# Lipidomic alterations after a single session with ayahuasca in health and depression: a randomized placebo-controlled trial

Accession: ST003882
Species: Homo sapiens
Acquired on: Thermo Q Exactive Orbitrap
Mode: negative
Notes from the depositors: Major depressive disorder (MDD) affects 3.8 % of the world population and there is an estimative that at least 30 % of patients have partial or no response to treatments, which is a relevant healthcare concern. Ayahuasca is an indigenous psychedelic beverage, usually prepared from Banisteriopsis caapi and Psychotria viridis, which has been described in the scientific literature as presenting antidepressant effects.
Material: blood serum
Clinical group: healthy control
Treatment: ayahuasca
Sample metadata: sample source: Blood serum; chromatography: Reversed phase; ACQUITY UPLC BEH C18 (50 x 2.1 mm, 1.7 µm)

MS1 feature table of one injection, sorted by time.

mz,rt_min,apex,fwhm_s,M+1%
141.0113,1.00,4.7e5,14,-
474.8536,1.00,2.5e5,76,-
217.0483,1.00,2.2e5,7,-
125.9004,1.00,1.3e5,4,-
407.1709,1.00,1.3e5,4,-
195.0869,1.00,9.8e4,5,-
128.0046,1.00,8.7e4,66,-
151.0399,1.01,4.0e5,8,-
255.9601,1.01,2.6e5,58,-
224.0232,1.01,2.4e5,33,-
181.0718,1.01,2.1e5,6,-
433.2079,1.01,1.3e5,7,-
213.0558,1.01,1.1e5,5,-
283.1187,1.01,9.5e4,4,-
478.9338,1.03,2.2e5,25,21
136.0165,1.03,1.5e5,4,-
176.9836,1.03,1.0e5,49,-
394.1514,1.04,3.1e5,4,-
418.9128,1.04,2.9e5,32,-
135.0452,1.04,2.4e5,10,-
517.2052,1.04,2.1e5,4,-
240.9453,1.04,1.5e5,18,-
537.3466,1.04,1.2e5,7,-
172.9499,1.04,1.1e5,18,-
301.1445,1.04,1.0e5,6,-
375.1662,1.04,9.9e4,21,-
371.1702,1.04,9.5e4,20,-
452.0722,1.04,8.6e4,21,-
357.1555,1.05,4.7e5,5,18
277.1081,1.05,3.8e5,5,-
487.3058,1.05,2.1e5,4,-
440.9490,1.05,1.5e5,22,-
415.1975,1.05,9.9e4,4,-
327.0004,1.05,8.5e4,28,-
343.1395,1.05,8.5e4,7,-
514.3243,1.06,2.2e5,4,29
556.8566,1.06,1.5e5,31,-
373.0104,1.06,1.3e5,24,-
183.1390,1.06,1.2e5,9,-
360.1298,1.06,8.9e4,3,-
